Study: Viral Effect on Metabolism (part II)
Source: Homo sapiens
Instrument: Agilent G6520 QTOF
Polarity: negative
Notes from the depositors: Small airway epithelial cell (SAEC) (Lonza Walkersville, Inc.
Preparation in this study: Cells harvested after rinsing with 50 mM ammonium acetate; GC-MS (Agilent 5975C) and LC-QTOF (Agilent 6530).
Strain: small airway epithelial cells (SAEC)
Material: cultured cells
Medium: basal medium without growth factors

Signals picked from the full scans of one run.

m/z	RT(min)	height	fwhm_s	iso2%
254.959	11.64	2.1e3	22	-
271.084	11.64	1.9e3	176	-
478.972	11.64	1.6e3	21	-
286.102	11.64	1.3e3	64	-
450.919	11.64	1.3e3	8	-
607.383	11.66	2.3e3	67	-
220.065	11.66	1.3e3	32	-
402.999	11.66	1.2e3	18	-
291.097	11.68	1.9e3	27	-
209.069	11.68	1.9e3	113	-
307.028	11.68	1.9e3	32	-
427.011	11.68	1.3e3	7	-
373.000	11.69	1.9e3	31	-
609.353	11.69	1.4e3	126	-
326.907	11.69	1.4e3	48	-
302.947	11.73	2.3e3	86	-
358.168	11.73	1.6e3	14	-
706.993	11.73	1.1e3	77	-
227.201	11.74	2.0e3	73	-
360.987	11.74	1.9e3	35	-
475.302	11.74	1.4e3	50	-
196.990	11.74	1.2e3	24	-
384.951	11.76	1.6e3	55	-
392.874	11.76	1.1e3	15	-
1062.019	11.78	1.2e3	218	-
417.265	11.79	1.1e3	8	-
334.143	11.79	1.0e3	34	-
344.960	11.81	3.2e3	49	-
286.914	11.81	2.3e3	68	-
349.037	11.81	1.6e3	10	-
376.965	11.81	1.1e3	22	-
426.960	11.83	2.1e3	26	-
178.981	11.83	1.3e3	80	-
380.981	11.83	1.2e3	11	-
531.288	11.83	1.1e3	26	-
430.975	11.83	1.1e3	10	-
320.995	11.84	1.5e3	51	-
371.180	11.84	1.1e3	9	-
372.998	11.86	1.6e3	25	-
143.021	11.86	1.5e3	36	-
262.073	11.86	1.4e3	58	-
217.000	11.86	1.1e3	17	-
380.973	11.86	1.1e3	12	-
243.075	11.88	2.3e3	39	-
447.269	11.88	1.8e3	63	-
345.080	11.88	1.5e3	21	-
238.095	11.88	1.5e3	13	-
514.293	11.89	1.5e3	14	-
248.046	11.91	1.2e3	15	-
444.968	11.91	1.1e3	33	-
503.275	11.94	1.2e3	41	-
217.003	11.96	1.1e3	8	-
302.887	11.96	1.1e3	16	-
368.916	11.98	1.8e3	50	-
339.046	11.98	1.4e3	9	-
494.964	11.98	1.1e3	10	-
488.283	11.99	1.5e3	20	-
196.987	11.99	1.3e3	27	-
222.933	11.99	1.0e3	7	-
432.816	12.01	1.6e3	39	-
473.278	12.03	1.6e3	42	-
365.243	12.03	1.2e3	9	-
145.208	12.03	1.1e3	20	-
275.104	12.03	1.1e3	18	-
220.943	12.04	2.6e3	61	-
194.940	12.06	2.4e3	86	-
357.026	12.06	1.4e3	7	-
243.077	12.08	1.8e3	27	-
220.066	12.08	1.4e3	21	-
302.884	12.08	1.1e3	10	-
222.930	12.08	1.1e3	33	-
983.987	12.08	1.1e3	7	-
320.908	12.09	1.1e3	14	-
357.020	12.11	1.2e3	13	-
360.930	12.13	1.6e3	29	-
192.069	12.13	1.5e3	112	-
225.083	12.13	1.2e3	16	-
391.244	12.13	1.1e3	22	-
463.287	12.14	1.3e3	19	-
345.085	12.14	1.3e3	11	-
352.941	12.14	1.2e3	18	-
360.984	12.16	1.5e3	25	-
296.940	12.16	1.3e3	33	-
635.359	12.16	1.3e3	48	-
334.894	12.16	1.2e3	23	-
325.029	12.16	1.2e3	10	-
368.970	12.16	1.1e3	10	-
253.075	12.18	1.9e3	43	-
278.982	12.18	1.2e3	50	-
245.044	12.19	2.1e3	11	-
243.075	12.19	1.5e3	22	-
94.981	12.21	2.7e3	88	-
209.069	12.21	1.8e3	66	-
418.253	12.21	1.2e3	28	-
305.030	12.23	1.9e3	15	-
461.286	12.23	1.8e3	36	-
318.920	12.23	1.6e3	46	-
516.292	12.23	1.1e3	77	-
236.914	12.24	1.0e3	10	-
214.939	12.26	2.8e3	61	-
254.958	12.28	2.5e3	16	-
248.048	12.28	1.3e3	24	-
232.917	12.28	1.2e3	22	-
296.942	12.28	1.1e3	21	-
468.267	12.29	1.2e3	25	-
417.270	12.31	1.3e3	38	-
426.962	12.31	1.3e3	15	-
165.036	12.33	1.9e3	10	-
253.072	12.33	1.6e3	6	-
173.957	12.33	1.5e3	105	-
211.065	12.33	1.5e3	37	-
435.280	12.34	1.7e3	8	-
339.040	12.34	1.5e3	36	-
165.032	12.34	1.5e3	16	-
463.290	12.34	1.5e3	6	-
529.284	12.34	1.3e3	98	-
276.942	12.34	1.2e3	16	-
511.321	12.36	2.8e3	59	-
192.957	12.36	2.1e3	41	-
352.861	12.36	1.2e3	32	-
529.280	12.36	1.2e3	7	-
152.940	12.36	1.1e3	29	-
136.937	12.38	2.1e3	85	-
199.170	12.39	1.1e3	48	-
225.079	12.39	1.1e3	19	-
368.914	12.39	1.1e3	19	-
201.025	12.41	3.0e3	45	-
515.294	12.41	2.5e3	108	-
494.297	12.41	1.5e3	46	-
286.104	12.41	1.4e3	11	-
302.889	12.41	1.2e3	7	-
194.983	12.41	1.2e3	33	-
502.252	12.41	1.1e3	47	-
130.993	12.43	1.5e3	16	-
192.902	12.43	1.1e3	46	-
217.003	12.44	1.6e3	35	-
330.976	12.44	1.2e3	6	-
281.245	12.44	1.2e3	15	-
344.967	12.46	2.1e3	8	-
345.086	12.46	1.5e3	15	-
274.053	12.48	2.4e3	66	-
503.276	12.48	1.6e3	40	-
357.215	12.48	1.3e3	9	-
165.025	12.49	1.2e3	5	-
531.288	12.49	1.1e3	42	-
275.052	12.49	1.1e3	10	-
462.272	12.49	1.1e3	26	-
501.269	12.49	1.1e3	29	-
286.102	12.49	1.1e3	22	-
487.282	12.51	4.1e3	81	72
513.295	12.51	1.8e3	67	-
325.022	12.51	1.6e3	21	-
261.057	12.51	1.6e3	43	-
472.253	12.51	1.6e3	75	-
517.284	12.51	1.5e3	96	-
173.105	12.51	1.2e3	9	-
444.244	12.51	1.2e3	41	-
516.288	12.51	1.2e3	19	-
394.977	12.51	1.1e3	13	-
352.939	12.51	1.1e3	12	-
512.318	12.51	1.1e3	20	-
635.357	12.53	1.4e3	50	-
181.000	12.54	2.6e3	24	-
461.284	12.54	2.3e3	65	-
273.026	12.54	1.4e3	8	-
637.343	12.54	1.1e3	69	-
470.255	12.56	2.2e3	78	-
210.915	12.56	1.4e3	33	-
246.901	12.56	1.1e3	17	-
134.973	12.58	1.7e3	143	-
238.903	12.58	1.4e3	56	-
192.070	12.58	1.4e3	37	-
350.868	12.61	2.6e3	14	-
132.937	12.61	2.4e3	59	-
366.843	12.61	1.9e3	32	-
98.952	12.61	1.7e3	31	-
490.294	12.61	1.0e3	9	-
262.876	12.63	1.4e3	30	-
334.895	12.63	1.1e3	18	-
255.026	12.64	1.7e3	44	-
260.880	12.66	3.1e3	33	-
449.288	12.66	2.0e3	83	-
180.953	12.66	2.0e3	149	-
432.816	12.66	1.8e3	10	-
591.334	12.66	1.4e3	105	-
342.827	12.68	1.9e3	8	-
304.170	12.68	1.5e3	119	-
263.042	12.68	1.3e3	10	-
261.126	12.68	1.2e3	121	-
195.046	12.68	1.1e3	14	-
230.988	12.69	1.7e3	17	-
114.926	12.69	1.3e3	47	-
382.818	12.69	1.3e3	32	-
347.211	12.69	1.2e3	41	-
339.032	12.69	1.1e3	29	-
450.311	12.69	1.1e3	21	-
228.931	12.71	2.9e3	32	-
432.815	12.71	1.7e3	30	-
180.950	12.73	1.7e3	11	-
222.889	12.73	1.5e3	30	-
448.789	12.73	1.5e3	29	-
276.855	12.73	1.4e3	30	-
475.298	12.74	1.6e3	53	-
417.268	12.74	1.5e3	39	-
253.070	12.74	1.3e3	23	-
330.982	12.74	1.3e3	24	-
82.976	12.74	1.1e3	29	-
333.059	12.76	2.5e3	11	-
342.825	12.76	1.8e3	21	-
448.265	12.76	1.5e3	61	-
156.951	12.76	1.4e3	12	-
202.054	12.78	2.7e3	117	-
236.862	12.78	1.7e3	16	-
463.281	12.78	1.6e3	30	-
61.989	12.78	1.3e3	63	-
206.915	12.79	1.5e3	7	-
474.270	12.79	1.2e3	35	-
476.329	12.81	1.7e3	50	-
205.052	12.81	1.6e3	64	-
236.860	12.81	1.6e3	19	-
350.867	12.83	1.9e3	19	-
263.039	12.83	1.7e3	17	-
269.043	12.83	1.2e3	34	-
490.286	12.83	1.1e3	20	-
174.059	12.84	2.1e3	133	-
471.268	12.84	1.4e3	24	-
472.256	12.84	1.3e3	25	-
511.261	12.84	1.2e3	9	-
418.253	12.86	1.2e3	37	-
196.993	12.86	1.1e3	20	-
444.240	12.86	1.0e3	10	-
180.994	12.88	1.6e3	12	-
459.310	12.89	2.9e3	100	-
220.065	12.89	1.4e3	80	-
132.997	12.89	1.1e3	13	-
471.262	12.91	1.1e3	16	-
444.244	12.91	1.0e3	16	-
529.283	12.93	1.2e3	14	-
354.081	12.93	1.1e3	17	-
253.020	12.94	3.2e3	68	-
514.299	12.94	2.2e3	65	-
258.921	12.94	1.6e3	38	-
325.019	12.94	1.5e3	21	-
140.941	12.94	1.3e3	29	-
60.994	12.96	1.3e3	27	-
258.924	12.96	1.2e3	7	-
495.275	12.96	1.1e3	31	-
599.377	12.98	1.4e3	106	-
253.216	12.98	1.2e3	74	-
511.294	12.98	1.1e3	8	-
473.283	12.99	2.5e3	35	-
291.100	12.99	1.7e3	42	-
130.995	12.99	1.5e3	34	-
271.011	12.99	1.4e3	29	-
232.923	12.99	1.3e3	15	-
460.295	12.99	1.2e3	27	-
275.103	12.99	1.2e3	52	-
450.308	12.99	1.1e3	9	-
249.026	13.03	3.6e3	6	-
209.979	13.03	1.6e3	8	-
495.267	13.03	1.1e3	23	-
391.246	13.04	1.4e3	55	-
259.976	13.04	1.4e3	8	-
133.032	13.04	1.4e3	12	-
583.343	13.04	1.3e3	67	-
132.996	13.04	1.1e3	11	-
169.986	13.06	3.3e3	8	-
194.005	13.06	1.7e3	8	-
275.950	13.06	1.6e3	7	-
180.989	13.06	1.5e3	10	-
209.066	13.06	1.3e3	13	-
513.289	13.06	1.0e3	6	-
115.001	13.08	1.8e3	10	-
253.072	13.08	1.1e3	7	-
450.313	13.08	1.1e3	10	-
395.928	13.09	1.3e3	5	-
115.004	13.09	1.2e3	7	-
411.903	13.09	1.2e3	8	-
305.939	13.11	2.4e3	19	-
323.045	13.11	2.4e3	9	-
222.035	13.11	1.7e3	19	-
361.002	13.11	1.6e3	8	-
225.989	13.11	1.5e3	6	-
345.932	13.11	1.2e3	10	-
339.029	13.13	2.3e3	7	-
317.040	13.13	2.2e3	4	-
415.010	13.13	1.9e3	15	-
329.958	13.13	1.8e3	22	-
430.981	13.13	1.5e3	15	-
313.985	13.13	1.4e3	20	-
266.003	13.14	1.9e3	16	-
204.004	13.14	1.5e3	16	-
399.037	13.14	1.3e3	14	-
250.029	13.16	2.2e3	7	-
239.968	13.16	2.2e3	17	-
480.978	13.16	1.5e3	16	-
538.043	13.18	2.4e3	9	-
582.004	13.18	1.9e3	7	-
751.043	13.18	1.5e3	9	70
576.002	13.18	1.3e3	9	-
729.058	13.18	1.2e3	9	-
597.984	13.18	1.1e3	10	-
566.034	13.19	2.9e3	12	-
250.031	13.19	2.3e3	17	-
582.009	13.19	2.2e3	11	38
550.058	13.19	1.4e3	11	-
713.087	13.19	1.3e3	6	-
767.016	13.19	1.2e3	10	-
522.069	13.21	3.9e3	10	14
869.091	13.21	3.4e3	10	18
266.005	13.21	1.9e3	9	-
735.068	13.21	1.5e3	10	-
731.062	13.21	1.2e3	9	-
506.093	13.23	2.0e3	10	-
228.047	13.23	1.9e3	11	-
1038.126	13.23	1.8e3	9	-
1022.153	13.23	1.6e3	9	-
380.097	13.23	1.1e3	14	-
684.081	13.28	3.0e3	14	-
225.993	13.28	1.4e3	9	-
769.024	13.28	1.3e3	11	-
167.021	13.31	2.0e3	13	-
722.039	13.31	1.6e3	11	-
274.049	13.33	1.9e3	4	-
230.989	13.33	1.7e3	16	-
724.072	13.33	1.1e3	15	-
130.992	13.34	1.1e3	13	-
160.061	13.36	3.9e3	11	-
582.370	13.36	1.7e3	15	-
182.043	13.36	1.6e3	9	-
463.281	13.38	1.6e3	13	-
515.296	13.38	1.4e3	8	-
471.270	13.38	1.1e3	8	-
662.372	13.38	1.1e3	42	-
908.053	13.39	1.1e3	511	-
461.285	13.41	2.5e3	83	-
448.271	13.41	1.6e3	30	-
345.087	13.41	1.2e3	24	-
460.308	13.41	1.2e3	13	-
206.913	13.41	1.2e3	9	-
262.078	13.41	1.1e3	5	-
472.258	13.41	1.1e3	14	-
291.102	13.43	2.0e3	86	-
488.281	13.43	1.8e3	35	-
263.041	13.44	1.2e3	10	-
275.107	13.44	1.1e3	14	-
249.028	13.46	3.3e3	20	-
230.991	13.46	1.5e3	10	-
174.955	13.46	1.2e3	21	-
199.170	13.46	1.1e3	121	-
517.284	13.48	1.6e3	66	-
475.298	13.48	1.5e3	25	-
130.995	13.48	1.2e3	13	-
404.231	13.48	1.1e3	51	-
262.075	13.49	1.4e3	71	-
637.341	13.49	1.2e3	35	-
140.944	13.49	1.1e3	20	-
196.995	13.51	1.3e3	12	-
274.053	13.53	1.7e3	26	-
180.953	13.53	1.3e3	26	-
325.019	13.54	1.5e3	20	-
490.296	13.54	1.1e3	16	-
663.355	13.54	1.1e3	24	-
515.293	13.56	1.8e3	136	-
245.109	13.56	1.1e3	5	-
609.358	13.58	1.5e3	17	-
391.246	13.58	1.5e3	19	-
365.224	13.58	1.3e3	8	-
325.017	13.59	1.9e3	10	-
592.327	13.59	1.2e3	20	-
242.079	13.61	2.2e3	15	-
591.335	13.61	1.6e3	23	-
230.988	13.61	1.5e3	13	-
201.025	13.61	1.1e3	22	-
168.038	13.64	3.4e3	13	-
96.970	13.64	2.6e3	14	-
182.058	13.64	2.5e3	17	-
244.055	13.64	2.0e3	14	-
228.931	13.64	1.7e3	31	-
78.960	13.64	1.4e3	15	-
530.965	13.64	1.3e3	11	-
450.311	13.64	1.3e3	85	-
638.952	13.64	1.2e3	12	-
388.133	13.66	1.1e3	67	-
310.878	13.68	2.2e3	78	-
196.992	13.68	1.3e3	10	-
588.954	13.69	2.4e3	9	-
645.445	13.69	1.5e3	13	-
673.477	13.69	1.5e3	14	-
294.903	13.69	1.2e3	46	-
516.297	13.69	1.1e3	8	-
475.302	13.71	1.5e3	10	-
671.463	13.71	1.1e3	14	-
592.335	13.73	1.1e3	7	-
538.958	13.74	2.8e3	11	-
435.285	13.74	2.1e3	35	-
480.968	13.74	2.0e3	11	-
503.282	13.74	1.5e3	13	-
339.031	13.74	1.3e3	21	-
274.055	13.76	1.6e3	9	-
